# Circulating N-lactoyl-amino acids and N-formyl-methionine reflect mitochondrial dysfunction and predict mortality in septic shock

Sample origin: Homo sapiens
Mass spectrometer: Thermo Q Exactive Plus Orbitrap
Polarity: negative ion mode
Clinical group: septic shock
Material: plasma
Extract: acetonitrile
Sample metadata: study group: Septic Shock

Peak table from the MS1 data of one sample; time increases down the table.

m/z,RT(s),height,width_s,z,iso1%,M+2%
124.063,213,9.3e4,7,-,-,-
318.989,213,8.5e4,7,-,-,-
283.012,213,7.5e4,8,-,-,-
219.008,213,6.0e4,7,-,-,-
595.289,215,6.8e5,5,1,27,-
198.954,215,5.7e5,20,-,-,-
278.055,215,2.6e5,8,-,-,-
239.060,215,2.2e5,8,-,-,-
332.077,215,7.9e4,8,-,-,-
295.082,216,3.2e5,21,-,-,-
496.110,216,2.3e5,5,-,-,-
195.114,216,8.2e4,7,-,-,-
276.932,216,6.9e4,17,-,-,-
553.131,216,6.3e4,5,-,-,-
180.053,217,1.2e6,8,1,6,-
467.265,217,1.2e6,6,1,27,6
72.943,217,8.3e5,17,-,-,-
140.976,217,4.5e5,18,-,-,-
293.066,217,2.9e5,7,-,-,-
262.620,217,2.5e5,6,-,-,-
227.068,217,2.1e5,8,-,-,-
216.030,217,1.3e5,7,-,-,-
295.063,217,1.0e5,7,-,-,-
503.242,217,9.6e4,7,-,-,-
91.030,217,8.0e4,8,-,-,-
247.077,217,7.6e4,5,-,-,-
243.135,218,9.8e5,6,1,13,-
85.005,218,8.4e5,34,-,-,-
116.035,218,7.8e5,7,-,-,-
350.088,218,4.2e5,6,-,-,-
263.628,218,3.6e5,6,2,26,-
528.264,218,2.5e5,5,-,-,-
267.035,218,2.4e5,12,-,-,-
193.979,218,2.0e5,22,-,-,-
197.958,218,1.5e5,18,-,-,-
335.102,218,1.3e5,13,-,-,-
217.062,218,1.1e5,6,-,-,-
199.954,218,7.8e4,18,-,-,-
838.006,218,7.1e4,18,-,-,-
277.096,219,2.8e5,8,-,-,-
74.940,219,2.2e5,20,-,-,-
252.088,219,1.5e5,6,-,-,-
125.946,219,1.3e5,19,-,-,-
139.984,219,1.2e5,9,-,-,-
242.117,219,1.2e5,7,-,-,-
335.135,219,1.0e5,6,-,-,-
106.923,219,8.7e4,20,-,-,-
299.081,221,1.2e6,6,1,14,30
70.946,221,8.9e5,18,-,-,-
151.021,221,8.2e5,7,-,-,-
87.973,221,4.2e5,19,-,-,-
89.970,221,3.0e5,21,-,-,-
150.963,221,2.6e5,8,-,-,-
329.088,221,2.0e5,15,-,-,-
611.380,221,1.2e5,8,-,-,-
303.012,221,1.0e5,10,-,-,-
837.340,221,8.5e4,6,-,-,-
363.166,221,6.4e4,5,-,-,-
126.031,222,1.2e6,13,-,-,-
517.221,222,1.1e6,5,1,24,30
72.943,222,9.8e5,5,-,-,-
128.035,222,8.4e5,9,-,-,-
151.031,222,7.7e5,11,-,-,-
142.973,222,5.5e5,20,-,-,-
175.098,222,4.3e5,6,-,-,-
286.115,222,4.2e5,6,2,25,-
119.045,222,3.6e5,12,-,-,-
127.051,222,3.4e5,7,-,-,-
105.019,222,3.1e5,9,-,-,-
164.072,222,2.8e5,6,-,-,-
127.015,222,2.7e5,33,-,-,-
322.093,222,2.4e5,6,-,-,-
288.779,222,2.1e5,13,-,-,-
216.088,222,1.7e5,8,-,-,-
119.050,222,1.7e5,8,-,-,-
197.973,222,1.5e5,17,-,-,-
126.056,222,1.5e5,5,-,-,-
123.949,222,1.4e5,20,-,-,-
158.057,222,1.4e5,11,-,-,-
123.049,222,1.2e5,9,-,-,-
115.006,222,1.2e5,6,-,-,-
157.062,222,1.1e5,11,-,-,-
165.023,222,1.0e5,6,-,-,-
91.051,222,9.9e4,25,-,-,-
290.776,222,9.2e4,13,-,-,-
269.212,222,8.9e4,20,-,-,-
80.025,222,8.9e4,7,-,-,-
171.066,222,8.7e4,20,-,-,-
279.093,222,8.7e4,6,-,-,-
116.035,223,1.2e6,6,1,9,-
117.019,223,1.2e6,9,-,-,-
222.077,223,1.1e6,5,-,-,-
173.082,223,9.9e5,6,-,-,-
129.019,223,9.8e5,5,-,-,-
145.051,223,8.6e5,7,-,-,-
88.004,223,8.3e5,12,-,-,-
158.082,223,7.3e5,9,-,-,-
181.018,223,7.2e5,6,-,-,-
131.035,223,7.1e5,12,-,-,-
188.093,223,6.8e5,5,-,-,-
112.999,223,6.8e5,9,-,-,-
129.056,223,6.0e5,23,-,-,-
144.067,223,5.9e5,6,-,-,-
112.986,223,5.6e5,12,-,-,-
319.059,223,5.5e5,5,-,-,-
392.120,223,4.0e5,7,-,-,-
187.098,223,3.7e5,9,-,-,-
159.066,223,3.7e5,9,-,-,-
333.119,223,3.6e5,7,-,-,-
130.051,223,3.4e5,12,-,-,-
210.063,223,3.3e5,6,-,-,-
201.008,223,2.9e5,11,-,-,-
431.228,223,2.5e5,6,-,-,-
411.203,223,2.1e5,9,-,-,-
108.030,223,2.1e5,9,-,-,-
180.012,223,2.1e5,5,-,-,-
143.071,223,2.1e5,17,-,-,-
167.066,223,2.0e5,7,-,-,-
231.124,223,1.9e5,9,-,-,-
359.135,223,1.9e5,9,-,-,-
321.056,223,1.8e5,6,-,-,-
347.048,223,1.7e5,7,-,-,-
156.067,223,1.3e5,15,-,-,-
127.040,223,1.1e5,7,-,-,-
220.887,223,7.1e4,18,-,-,-
73.030,224,1.3e6,12,-,-,-
177.077,224,1.3e6,5,-,-,-
255.233,224,1.1e6,24,1,19,-
161.082,224,1.0e6,5,-,-,-
157.087,224,1.0e6,7,-,-,-
108.020,224,9.5e5,12,-,-,-
142.051,224,8.9e5,17,-,-,-
105.053,224,8.1e5,3,-,-,-
272.972,224,7.0e5,3,-,-,-
260.096,224,6.7e5,7,-,-,-
77.016,224,5.1e5,15,-,-,-
275.095,224,5.0e5,5,-,-,-
74.025,224,4.6e5,15,-,-,-
210.044,224,4.1e5,3,-,-,-
95.993,224,4.1e5,3,-,-,-
172.062,224,4.1e5,5,-,-,-
85.030,224,4.0e5,9,-,-,-
105.045,224,3.5e5,5,-,-,-
265.103,224,3.1e5,3,-,-,-
163.044,224,3.1e5,5,-,-,-
129.037,224,3.1e5,8,-,-,-
78.973,224,2.3e5,3,-,-,-
112.015,224,2.1e5,18,-,-,-
83.014,224,2.1e5,5,-,-,-
279.233,224,1.9e5,13,-,-,-
281.249,224,1.8e5,20,-,-,-
168.998,224,1.8e5,5,-,-,-
174.077,224,1.7e5,8,-,-,-
315.072,224,1.5e5,7,-,-,-
105.047,224,1.3e5,12,-,-,-
229.002,224,1.3e5,12,-,-,-
122.025,224,1.1e5,32,-,-,-
199.098,224,9.2e4,17,-,-,-
85.005,225,1.1e6,25,-,-,-
115.040,225,9.6e5,11,-,-,-
204.070,225,7.8e5,5,-,-,-
90.019,225,7.6e5,21,-,-,-
187.061,225,7.5e5,6,-,-,-
202.109,225,6.7e5,5,-,-,-
137.001,225,6.5e5,5,-,-,-
253.083,225,6.4e5,5,-,-,-
395.077,225,6.2e5,7,1,18,-
84.009,225,5.1e5,5,-,-,-
132.868,225,4.1e5,45,-,-,-
108.046,225,4.1e5,5,-,-,-
321.156,225,4.0e5,9,-,-,-
111.045,225,3.8e5,5,-,-,-
198.044,225,3.1e5,3,-,-,-
408.134,225,3.0e5,7,-,-,-
509.276,225,2.6e5,8,-,-,-
144.030,225,2.2e5,6,-,-,-
233.045,225,1.9e5,13,-,-,-
114.056,225,1.7e5,9,-,-,-
259.130,225,1.6e5,7,-,-,-
105.038,225,1.5e5,12,-,-,-
92.975,225,1.2e5,29,-,-,-
139.007,226,8.9e5,5,-,-,-
99.009,226,8.2e5,5,-,-,-
396.130,226,7.9e5,9,1,17,-
269.051,226,6.5e5,5,-,-,-
266.103,226,6.3e5,5,-,-,-
167.046,226,5.6e5,9,-,-,-
269.078,226,5.1e5,7,-,-,-
190.018,226,4.9e5,4,-,-,-
112.040,226,4.6e5,7,-,-,-
131.010,226,4.6e5,4,-,-,-
110.036,226,4.6e5,8,-,-,-
208.075,226,4.4e5,5,-,-,-
137.036,226,4.2e5,8,-,-,-
464.302,226,3.9e5,5,-,-,-
166.020,226,3.3e5,6,-,-,-
515.205,226,3.2e5,5,-,-,-
151.040,226,2.2e5,14,-,-,-
223.082,226,2.1e5,17,-,-,-
134.865,226,2.0e5,45,-,-,-
287.124,226,1.9e5,5,-,-,-
243.160,226,1.8e5,7,-,-,-
361.151,226,1.6e5,13,-,-,-
136.863,226,1.2e5,45,-,-,-
272.054,226,1.0e5,7,-,-,-
125.900,226,8.7e4,13,-,-,-
224.028,228,1.1e6,6,-,-,-
236.103,228,7.9e5,7,-,-,-
100.004,228,6.0e5,7,-,-,-
207.014,228,5.2e5,5,-,-,-
230.023,228,5.0e5,5,-,-,-
232.088,228,4.6e5,6,-,-,-
107.050,228,4.3e5,5,-,-,-
93.035,228,4.1e5,6,-,-,-
163.007,228,2.7e5,7,-,-,-
226.023,228,2.4e5,4,-,-,-
482.159,228,2.3e5,6,-,-,-
125.036,228,2.0e5,14,-,-,-
235.106,228,1.8e5,6,-,-,-
150.056,228,1.7e5,12,-,-,-
96.960,228,1.5e5,8,-,-,-
253.145,228,1.5e5,9,-,-,-
135.066,228,1.3e5,5,-,-,-
88.041,228,1.2e5,19,-,-,-
204.088,228,1.1e5,12,-,-,-
312.074,229,7.3e5,11,-,-,-
259.013,229,6.3e5,8,-,-,-
208.935,229,5.3e5,6,-,-,-
338.088,229,4.4e5,6,-,-,-
137.024,229,4.4e5,7,-,-,-
243.018,229,3.7e5,8,-,-,-
355.068,229,3.7e5,6,-,-,-
184.947,229,3.5e5,9,-,-,-
255.035,229,3.5e5,6,-,-,-
277.145,229,3.2e5,6,-,-,-
160.842,229,3.2e5,42,-,-,-
409.067,229,2.9e5,7,-,-,-
210.932,229,2.7e5,6,-,-,-
345.156,229,2.3e5,5,-,-,-
113.097,229,2.0e5,4,-,-,-
136.040,229,1.7e5,15,-,-,-
203.093,229,1.6e5,13,-,-,-
101.061,230,1.2e6,31,-,-,-
182.950,230,1.1e6,11,-,-,-
96.922,230,1.1e6,9,-,-,-
273.146,230,8.6e5,6,-,-,-
539.250,230,8.2e5,5,-,-,-
166.835,230,5.6e5,8,-,-,-
197.046,230,5.5e5,6,-,-,-
315.042,230,4.9e5,8,-,-,-
653.258,230,3.7e5,7,-,-,-
220.971,230,3.5e5,9,-,-,-
357.083,230,3.5e5,8,-,-,-
231.018,230,3.1e5,8,-,-,-
242.044,230,2.8e5,7,-,-,-
168.832,230,2.8e5,6,-,-,-
382.114,230,2.7e5,6,-,-,-
321.995,230,2.4e5,5,-,-,-
393.060,230,2.0e5,5,-,-,-
523.255,230,1.9e5,9,-,-,-
369.015,230,1.8e5,5,-,-,-
273.092,230,1.8e5,11,-,-,-
233.155,230,1.6e5,6,-,-,-
160.936,230,1.5e5,7,-,-,-
179.056,230,1.2e5,8,-,-,-
343.995,230,1.1e5,13,-,-,-
161.842,230,1.0e5,5,-,-,-
166.984,230,9.6e4,8,-,-,-
114.936,230,9.6e4,6,-,-,-
248.064,230,8.9e4,8,-,-,-
371.105,230,8.4e4,10,-,-,-
336.073,231,1.4e6,5,-,-,-
135.895,231,1.3e6,7,-,-,-
96.970,231,9.3e5,17,-,-,-
116.929,231,8.5e5,13,-,-,-
175.025,231,8.2e5,14,-,-,-
319.998,231,7.0e5,6,-,-,-
201.113,231,6.8e5,6,-,-,-
150.887,231,6.6e5,12,-,-,-
100.023,231,6.5e5,6,-,-,-
152.884,231,6.1e5,12,-,-,-
227.023,231,6.1e5,6,-,-,-
113.024,231,5.9e5,14,-,-,-
250.098,231,5.5e5,7,-,-,-
132.900,231,5.5e5,7,-,-,-
201.027,231,5.3e5,8,-,-,-
231.045,231,4.9e5,4,-,-,-
193.035,231,4.5e5,5,-,-,-
268.801,231,4.3e5,12,-,-,-
213.017,231,4.2e5,6,-,-,-
183.016,231,4.2e5,5,-,-,-
216.051,231,4.1e5,5,-,-,-
327.072,231,3.9e5,14,-,-,-
137.892,231,3.7e5,7,-,-,-
173.046,231,3.7e5,7,-,-,-
169.834,231,3.6e5,17,-,-,-
98.967,231,3.6e5,16,-,-,-
144.013,231,3.5e5,5,-,-,-
537.235,231,3.2e5,5,-,-,-
432.107,231,3.1e5,5,-,-,-
210.842,231,3.0e5,12,-,-,-
115.015,231,2.8e5,9,-,-,-
267.073,231,2.7e5,5,-,-,-
266.804,231,2.7e5,12,-,-,-
158.021,231,2.7e5,11,-,-,-
110.025,231,2.6e5,6,-,-,-
227.104,231,2.4e5,5,-,-,-
270.798,231,2.4e5,13,-,-,-
164.057,231,2.2e5,7,-,-,-
208.845,231,2.1e5,13,-,-,-
154.881,231,2.1e5,12,-,-,-
259.101,231,1.9e5,5,-,-,-
219.037,231,1.8e5,6,-,-,-
212.840,231,1.8e5,12,-,-,-
220.976,231,1.7e5,6,-,-,-
664.157,231,1.6e5,13,-,-,-
324.073,231,1.5e5,5,-,-,-
284.775,231,1.4e5,13,-,-,-
231.027,231,1.3e5,8,-,-,-
222.968,231,1.3e5,8,-,-,-
272.795,231,1.2e5,11,-,-,-
138.890,231,1.0e5,7,-,-,-
328.757,231,9.6e4,10,-,-,-
286.772,231,7.0e4,11,-,-,-
298.043,232,9.5e5,5,-,-,-
130.087,232,8.4e5,8,-,-,-
225.113,232,5.8e5,5,-,-,-
343.067,232,5.0e5,8,-,-,-
173.093,232,4.5e5,8,-,-,-
307.119,232,4.2e5,5,-,-,-
167.837,232,3.5e5,16,-,-,-
177.023,232,3.4e5,6,-,-,-
147.047,232,3.3e5,10,-,-,-
132.045,232,3.1e5,5,-,-,-
182.013,232,2.9e5,5,-,-,-
186.077,232,2.2e5,4,-,-,-
249.061,232,2.1e5,7,-,-,-
165.031,232,2.1e5,5,-,-,-
162.023,232,2.1e5,6,-,-,-
209.070,232,2.0e5,7,-,-,-
171.832,232,1.8e5,19,-,-,-
434.077,232,1.8e5,5,-,-,-
144.103,232,1.7e5,7,-,-,-
229.048,232,1.6e5,8,-,-,-
405.177,232,1.3e5,5,-,-,-
173.004,232,1.2e5,11,-,-,-
255.160,232,1.0e5,14,-,-,-
263.095,234,8.7e5,5,-,-,-
363.049,234,5.1e5,5,-,-,-
295.121,234,4.5e5,8,-,-,-
460.111,234,3.9e5,5,-,-,-
251.129,234,3.4e5,7,-,-,-
474.162,234,2.1e5,5,-,-,-
262.098,234,2.0e5,5,-,-,-
197.013,234,1.6e5,10,-,-,-
97.030,234,1.1e5,11,-,-,-
294.125,234,8.5e4,11,-,-,-
325.052,234,5.3e4,9,-,-,-
87.045,235,1.2e6,6,-,-,-
83.025,235,1.1e6,43,-,-,-
366.036,235,8.9e5,5,1,19,36
561.247,235,4.9e5,5,1,29,33
189.041,235,4.8e5,7,-,-,-
197.808,235,3.5e5,12,-,-,-
195.811,235,2.8e5,11,-,-,-
423.995,235,2.7e5,4,-,-,-
225.098,235,2.4e5,12,-,-,-
241.145,235,2.1e5,6,-,-,-
199.805,235,1.9e5,13,-,-,-
355.036,235,1.7e5,5,-,-,-
227.129,235,1.4e5,5,-,-,-
425.992,235,1.3e5,5,-,-,-
98.062,235,8.4e4,5,-,-,-
481.954,235,7.6e4,6,-,-,-
125.900,235,7.5e4,9,-,-,-
585.226,235,6.8e4,5,-,-,-
483.950,235,5.7e4,6,-,-,-
161.082,236,9.2e5,6,-,-,-
189.113,236,6.4e5,6,-,-,-
233.103,236,3.1e5,6,-,-,-
220.065,236,3.0e5,6,-,-,-
583.230,236,1.9e5,5,-,-,-
229.145,236,1.3e5,9,-,-,-
225.076,236,1.1e5,7,-,-,-
191.073,236,1.1e5,7,-,-,-
109.041,236,8.8e4,13,-,-,-
234.976,236,8.7e4,12,-,-,-
268.054,236,8.1e4,7,-,-,-
235.073,236,7.6e4,6,-,-,-
184.098,236,6.5e4,6,-,-,-
155.071,236,6.2e4,5,-,-,-
156.030,236,5.6e4,7,-,-,-
83.050,237,7.4e5,6,-,-,-
184.062,237,4.8e5,5,-,-,-
170.057,237,3.8e5,7,-,-,-
181.124,237,1.7e5,6,-,-,-
339.147,237,1.5e5,6,-,-,-
289.104,237,1.5e5,7,-,-,-
171.041,237,1.5e5,5,-,-,-
216.124,237,1.2e5,6,-,-,-
